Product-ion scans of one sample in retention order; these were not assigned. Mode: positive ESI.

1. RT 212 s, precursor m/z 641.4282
624.410 7
624.297 3
624.182 2
606.197 10
606.172 5
583.403 4
582.384 14
565.069 5
532.164 3
432.086 3
389.059 8
382.133 3
371.059 7
361.230 4
253.085 3
219.174 100
195.033 9
59.064 3

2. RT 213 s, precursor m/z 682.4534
682.452 100
665.339 29
647.220 3
622.175 6
619.432 4
614.182 3
609.264 5
607.263 3
545.249 3
531.275 20
429.088 3
411.174 3
355.064 4
203.106 3
161.096 3
133.063 4
119.085 6
59.064 11

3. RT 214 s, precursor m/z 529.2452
529.245 100
487.280 8
469.278 78
434.078 29
433.066 23
418.039 49
417.162 32
409.016 15
406.950 11
355.070 56
335.123 8
327.975 13
297.137 25
267.003 26
217.013 8
207.028 11
195.032 17
113.096 43

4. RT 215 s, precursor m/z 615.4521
615.452 100
606.939 10
598.482 3
580.096 7
555.253 5
506.091 6
490.068 5
401.988 3
400.983 5
318.267 5
317.270 3
300.263 4
299.258 6
282.251 8
281.244 8
263.228 4
195.040 4
177.115 4

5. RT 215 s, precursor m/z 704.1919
704.193 74
687.159 6
669.156 15
669.133 7
447.097 13
445.119 9
429.088 43
373.080 7
371.101 49
355.069 100
341.031 9
341.010 10
297.080 6
281.050 20
267.001 18
225.043 8
223.062 20
177.092 13

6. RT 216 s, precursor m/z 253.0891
253.089 11
195.036 100
152.989 3
134.978 5
116.968 71
114.953 3
88.937 3
59.063 37

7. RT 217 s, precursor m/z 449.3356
449.334 65
431.081 17
393.059 5
356.090 10
326.921 19
300.960 7
282.051 9
279.246 15
279.230 14
238.949 6
197.040 7
171.137 5
153.126 12
153.092 7
135.111 6
116.966 6
81.070 12
59.063 100

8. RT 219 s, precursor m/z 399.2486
399.246 100
381.309 6
372.915 6
338.967 85
299.160 27
274.971 11
256.968 30
234.996 4
217.014 4
216.984 4
214.953 11
199.077 32
174.937 5
143.007 10
101.100 8
98.985 8
59.063 6
57.072 5

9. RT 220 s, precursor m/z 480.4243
480.424 76
463.397 100
463.143 6
463.123 9
445.407 5
445.130 5
371.111 6
355.067 4
299.054 4
297.084 7
265.007 5
239.151 6
223.061 13
207.030 7
167.063 6
133.087 6
127.070 5
89.062 7

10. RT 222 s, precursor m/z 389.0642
389.064 10
371.054 19
329.010 4
195.036 100
134.979 7
116.969 30

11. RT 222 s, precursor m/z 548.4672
548.461 51
531.433 53
531.269 100
531.181 5
531.153 8
531.129 5
515.107 8
513.433 8
411.170 5
397.199 23
355.066 20
279.231 22
267.004 7
263.124 9
251.204 22
133.065 5
119.086 35
59.063 7

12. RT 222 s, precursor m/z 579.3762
579.374 100
562.163 9
561.504 4
561.485 25
543.481 3
526.456 4
519.302 4
518.934 2
457.285 2
456.949 3
414.988 4
414.902 3
389.369 2
385.298 7
285.257 3
195.036 10
116.971 2
59.062 7

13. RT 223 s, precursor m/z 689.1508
689.148 100
672.352 14
672.335 16
671.361 22
654.165 3
629.310 5
627.313 7
616.179 10
569.085 6
564.502 6
552.289 8
551.288 6
432.227 18
431.074 5
420.897 5
304.180 5
286.167 7
59.062 30

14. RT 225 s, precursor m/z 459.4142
459.414 69
417.019 5
399.240 5
371.183 41
338.964 24
325.242 5
325.211 14
324.243 10
312.958 9
59.063 100

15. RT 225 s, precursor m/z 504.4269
504.427 48
469.353 6
446.374 41
428.364 100
219.174 4
195.034 36
187.145 4
164.076 2
133.064 5
119.087 7
116.969 6
59.060 4

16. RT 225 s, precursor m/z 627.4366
627.427 65
592.190 19
583.190 25
503.226 100
459.246 11
446.123 11
433.378 38
429.219 16
415.039 5
356.075 20
355.076 27
341.024 10
317.000 14
206.972 11
195.034 11
59.065 29

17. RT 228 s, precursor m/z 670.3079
670.305 21
653.364 5
653.277 100
597.218 37
541.185 5
541.150 9
485.102 3
409.063 3
329.092 3

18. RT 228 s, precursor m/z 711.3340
711.337 100
676.097 14
651.345 6
616.068 31
616.026 7
600.033 44
599.053 5
599.016 6
553.275 4
538.019 88
537.020 18
526.026 9
525.999 7
464.003 6
197.079 7
136.066 8
135.063 22
59.062 8

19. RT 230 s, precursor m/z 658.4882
658.487 100
656.386 1
656.340 1
656.145 1
641.371 1
641.356 1
641.246 1
623.151 1
617.181 2
598.428 12
597.424 1
459.268 6
400.981 1
317.183 1
221.142 1
177.091 25
133.086 1
133.065 3

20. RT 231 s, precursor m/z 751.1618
751.162 100
716.186 2
706.933 4
688.901 3
646.941 2
645.156 1
633.176 6
629.175 1
628.998 6
628.965 3
582.912 2
566.838 3
540.950 1
520.916 2
417.013 1
59.063 22

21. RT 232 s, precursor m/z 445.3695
445.365 100
428.327 25
427.349 30
417.158 90
361.095 33
340.982 11
335.180 11
305.028 20
296.990 37
279.113 39
271.214 12
229.003 12
210.990 15
175.052 23
165.027 13
147.117 14
147.020 65
59.064 12

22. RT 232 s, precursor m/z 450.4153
450.412 49
433.389 41
433.364 21
433.149 100
415.356 54
390.252 12
347.316 65
341.055 52
329.303 23
281.052 31
268.973 16
266.996 10
225.047 11
223.063 11
151.098 17
133.085 9
60.065 9
59.063 17

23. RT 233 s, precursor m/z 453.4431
453.444 100
436.387 36
436.340 19
435.408 21
418.376 27
418.336 12
393.250 12
351.143 11
302.933 11
259.065 90
240.148 29
239.151 46
217.026 9
217.012 24
195.043 28
133.083 8
95.083 12
59.064 66

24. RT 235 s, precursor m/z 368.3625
368.359 100
351.292 13
351.250 13
310.320 20
310.311 12
307.977 24
277.997 4
149.022 14
101.060 9
93.069 4
59.062 62
55.058 5

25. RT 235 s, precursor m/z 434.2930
434.294 100
417.333 2
417.161 5
399.261 4
392.291 16
374.298 3
374.272 60
373.900 3
372.245 12
371.917 5
351.295 5
333.142 3
329.957 5
321.033 7
195.040 1
98.979 3

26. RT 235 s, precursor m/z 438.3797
438.380 75
421.367 17
421.348 72
420.388 8
403.256 16
256.965 27
239.149 100
177.109 5
151.096 10
149.023 10
133.086 37
125.097 7
116.968 9
89.061 12

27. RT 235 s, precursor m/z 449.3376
449.337 100
389.252 28
387.239 9
328.969 16
303.980 15
282.943 40
244.887 3
240.923 10
238.956 13
199.025 3
195.031 6
149.138 5
114.093 21
59.063 71

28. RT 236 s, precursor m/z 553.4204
553.416 100
537.030 9
535.456 4
517.451 9
511.372 2
497.141 3
493.346 2
449.257 2
255.229 2
218.016 2
217.017 7
135.066 2
59.062 13

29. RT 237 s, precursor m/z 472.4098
472.414 100
455.406 3
455.259 3
437.415 15
437.397 22
411.965 1
409.404 28
409.383 6
404.132 3
391.390 9
371.327 4
251.201 1
195.034 3
185.125 1
167.145 2
153.169 2
71.088 4
59.064 38

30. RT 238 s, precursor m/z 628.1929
628.190 33
611.166 7
593.153 11
445.118 36
429.087 22
389.110 3
371.100 87
359.026 4
355.069 100
341.017 24
299.060 5
297.082 12
285.009 6
281.051 25
266.998 21
241.074 5
223.063 38
207.032 7

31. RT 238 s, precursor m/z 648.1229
648.118 55
631.085 10
613.084 29
553.052 50
537.016 100
475.001 95
463.023 3
462.998 11
462.978 3
402.958 7
400.983 4
355.070 7
341.028 5
266.992 5
223.069 4
197.078 3
135.063 34
73.049 6

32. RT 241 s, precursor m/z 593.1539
593.161 26
577.113 3
552.263 2
537.123 8
532.872 2
489.049 4
470.873 4
400.986 11
371.104 7
355.067 100
326.970 5
299.064 2
281.051 18
268.977 4
267.000 15
221.082 10
195.035 2
73.049 4

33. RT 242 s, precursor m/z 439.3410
422.351 100
361.326 44
351.331 54
334.900 31
333.309 94
317.323 20
274.966 9
272.980 28
258.948 28
240.155 40
214.960 97
195.043 32
161.130 29
133.107 13
133.085 33
69.050 19
57.071 9

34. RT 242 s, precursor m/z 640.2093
605.180 79
605.155 15
533.132 18
429.093 34
429.077 46
359.026 11
355.071 6
341.022 51
341.001 22
324.990 4
251.121 3
251.107 25
233.101 100
59.063 11

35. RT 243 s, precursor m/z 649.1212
649.124 100
614.101 4
614.071 4
554.052 7
538.011 20
524.860 2
476.000 16
474.997 6
463.999 3
462.881 2
462.839 1
401.986 2
136.069 3
135.063 5
107.034 1

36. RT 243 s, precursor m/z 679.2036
679.198 100
619.419 6
619.392 11
619.206 9
619.168 7
617.344 1
595.216 1
575.205 2
556.912 3
549.211 2
496.912 1
484.961 2
195.028 1
69.048 22
59.060 1

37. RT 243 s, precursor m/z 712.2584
712.260 18
695.099 6
677.238 7
677.203 5
677.094 30
617.065 40
616.065 10
601.034 59
601.000 10
600.032 8
539.016 100
538.012 16
537.021 10
527.016 6
465.001 9
197.078 13
136.066 7
135.063 25

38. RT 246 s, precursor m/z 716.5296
716.527 100
681.487 1
656.405 1
656.135 1
505.084 1
503.283 3
391.282 4
326.341 3
309.171 1
279.159 1
177.125 1
177.091 19
167.035 1
149.024 2
133.065 1

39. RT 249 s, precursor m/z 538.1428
538.144 25
521.118 34
503.109 10
431.067 5
415.036 8
326.964 4
299.062 31
297.082 19
281.051 100
265.020 2
225.042 13
223.063 79
209.011 3
207.032 31

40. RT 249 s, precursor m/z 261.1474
237.907 3
201.063 8
201.042 23
200.027 14
180.973 5
160.036 7
159.995 4
159.965 7
159.033 31
158.998 19
140.979 5
140.961 2
140.005 13
140.000 2
99.980 30
98.976 100
98.941 13
56.970 3

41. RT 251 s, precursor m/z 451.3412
451.338 100
434.151 3
390.974 3
330.940 4
60.067 20
59.063 79

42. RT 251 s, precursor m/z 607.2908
607.295 39
442.953 2
413.265 100
301.142 8
217.108 4
217.018 44

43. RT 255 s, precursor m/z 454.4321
454.435 28
437.400 17
437.361 5
419.387 19
419.350 5
419.256 6
413.266 100
353.259 3
301.148 5
240.154 2
210.194 5
195.036 2
149.024 15
141.090 2
59.063 14

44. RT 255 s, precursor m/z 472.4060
455.347 13
437.403 21
437.393 8
428.020 8
414.273 59
413.257 43
412.285 22
411.952 11
411.385 5
411.302 10
409.413 9
370.270 51
352.258 100
351.941 7
351.254 39
219.174 17
196.037 7
59.063 62

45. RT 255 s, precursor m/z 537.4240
537.425 100
520.139 2
502.435 4
479.372 2
477.321 7
433.276 7
432.996 2
417.281 5
400.981 1
374.968 1
358.072 5
341.028 2
281.051 5
239.003 3
195.037 21
161.104 2
116.969 2
59.064 25

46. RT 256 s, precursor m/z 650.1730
633.308 100
633.138 36
633.102 31
615.120 22
615.075 28
577.248 17
555.092 80
555.053 23
539.060 90
539.025 22
539.007 22
477.049 98
477.004 17
475.994 14
388.984 43
326.967 59
197.079 51
135.062 71

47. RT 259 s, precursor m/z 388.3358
371.317 100
371.231 4
371.220 5
259.189 32
241.177 19
147.066 35
129.054 82
113.130 3
111.044 18
101.060 17
83.050 5
71.088 9
57.073 3
55.061 2

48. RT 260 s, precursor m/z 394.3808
394.383 31
377.318 43
376.249 3
293.019 24
232.983 22
229.928 3
200.036 7
195.125 46
177.114 3
149.026 12
133.089 8
89.062 11
59.063 100

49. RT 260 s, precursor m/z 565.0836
565.089 10
371.052 100
353.050 2
329.006 13
310.997 2
310.989 3
295.004 3
268.953 3
195.036 24
116.971 2

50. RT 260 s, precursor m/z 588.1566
588.153 83
571.124 7
553.116 20
493.081 57
481.079 23
477.054 100
465.039 11
415.036 62
403.040 14
394.084 7
388.994 8
387.002 9
344.977 9
341.016 15
326.968 61
197.080 8
135.063 38
73.046 7

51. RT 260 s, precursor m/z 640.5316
640.530 96
623.536 23
623.505 36
623.214 12
604.433 19
447.421 100
445.131 10
429.091 16
371.228 6
355.070 12
341.019 13
341.005 9
299.061 8
297.076 11
281.054 25
161.096 8
133.087 7
85.107 9

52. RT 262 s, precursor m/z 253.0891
253.089 13
195.036 100
152.989 3
134.978 6
116.968 69
114.955 3
88.937 2
59.063 42

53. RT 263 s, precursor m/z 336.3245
336.322 96
319.293 100
319.267 23
318.290 6
263.228 5
216.949 19
195.033 22
174.853 8
157.048 8
151.096 4
71.089 3
55.055 4

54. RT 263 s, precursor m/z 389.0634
389.065 11
371.052 22
195.036 100
152.990 3
134.980 5
116.968 28

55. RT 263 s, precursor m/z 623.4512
623.449 100
606.262 19
590.144 32
590.124 10
588.505 5
563.227 10
516.208 7
489.343 7
458.963 7
450.984 11
429.108 11
399.151 4
371.056 36
343.226 11
341.023 11
293.145 2
292.205 4
59.063 13

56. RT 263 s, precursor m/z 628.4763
628.479 100
611.453 3
611.431 4
611.401 3
611.154 5
593.157 10
445.119 11
429.088 9
415.228 5
371.100 39
355.068 36
341.015 7
297.078 4
281.053 9
266.996 6
223.064 9
177.090 33
133.064 3

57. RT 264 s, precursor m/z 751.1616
751.163 100
691.218 3
691.069 6
655.111 2
628.987 6
583.236 3
582.900 4
546.964 1
478.051 1
184.070 2
147.082 1
59.064 25

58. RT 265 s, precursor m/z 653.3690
636.179 11
616.209 11
616.173 100
557.174 32
542.077 10
480.042 20
447.167 9
339.161 16
220.080 7
198.086 31
135.056 16
59.065 51

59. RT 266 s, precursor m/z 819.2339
819.235 100
816.582 1
775.270 1
775.205 3
759.110 5
696.917 2
655.366 1
356.073 1
210.753 1
195.039 1
184.074 10
125.006 1
59.063 7

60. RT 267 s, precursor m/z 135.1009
135.104 87
107.085 13
98.976 34
89.062 42
73.068 100

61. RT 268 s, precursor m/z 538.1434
538.144 22
521.115 38
503.106 9
415.037 3
299.062 31
297.082 10
281.051 69
225.043 14
223.064 100
209.011 4
207.032 31
191.002 2

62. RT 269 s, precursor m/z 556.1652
556.169 100
547.340 11
539.290 10
375.936 15
373.109 20
373.093 13
371.105 62
357.064 23
355.069 38
303.885 10
299.083 8
297.077 14
281.052 57
266.997 19
253.128 10
225.061 45
223.064 59
207.040 18

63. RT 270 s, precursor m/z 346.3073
346.309 100
329.089 1
329.079 4
329.000 8
328.225 3
311.198 10
302.036 8
286.213 4
286.051 1
263.978 1
252.994 1
251.006 12
242.008 3
174.995 4
172.992 3
143.016 4
121.099 2
98.983 11

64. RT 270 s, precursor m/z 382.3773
382.379 85
365.344 18
365.316 5
324.327 19
261.983 5
149.026 5
59.063 100

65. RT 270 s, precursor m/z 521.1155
521.117 39
299.062 24
281.051 75
225.044 23
223.063 100
207.034 27
195.040 25
128.955 7
116.966 7
59.063 6

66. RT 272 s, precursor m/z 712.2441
712.253 82
695.377 20
695.112 36
677.212 100
677.099 34
652.312 36
652.153 36
617.065 57
601.059 37
601.032 100
600.030 22
539.014 79
381.141 47
338.343 84
314.989 64
303.304 31
197.082 28
135.064 44

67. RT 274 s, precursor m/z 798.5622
798.557 50
780.547 100
184.073 21

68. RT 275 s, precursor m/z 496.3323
454.319 5
436.310 100
394.297 11
376.288 32

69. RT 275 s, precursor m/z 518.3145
518.312 100
501.154 3
458.273 2
438.382 3
376.291 3
360.325 83
341.021 2
326.969 4
198.986 4
180.980 16

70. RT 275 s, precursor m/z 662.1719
662.173 36
627.134 5
567.089 6
555.114 6
555.093 7
551.069 14
551.027 4
539.071 8
489.056 100
477.052 20
463.003 5
418.998 11
400.983 95
343.069 5
326.968 4
324.329 5
283.030 5
135.063 8

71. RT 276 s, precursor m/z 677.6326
340.349 51
339.346 100
338.342 54
323.322 5
322.319 11
321.316 7
305.312 2
304.308 6
303.305 3

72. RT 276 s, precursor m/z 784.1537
784.158 36
767.127 2
689.076 7
673.050 8
629.060 4
611.035 100
522.966 17
460.953 32
344.350 4
197.077 2
135.064 9

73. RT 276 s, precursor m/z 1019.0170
1019.011 19
681.681 81
344.350 100
343.351 5

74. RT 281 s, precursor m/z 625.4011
608.360 6
608.317 17
592.143 6
590.245 7
590.212 100
567.472 10
565.224 16
565.205 38
528.070 9
518.178 21
500.159 18
499.161 9
431.105 29
385.303 6
237.082 49
195.037 27
119.085 28
59.064 12

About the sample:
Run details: method: positive ion mode; run type: pooled QC
Study: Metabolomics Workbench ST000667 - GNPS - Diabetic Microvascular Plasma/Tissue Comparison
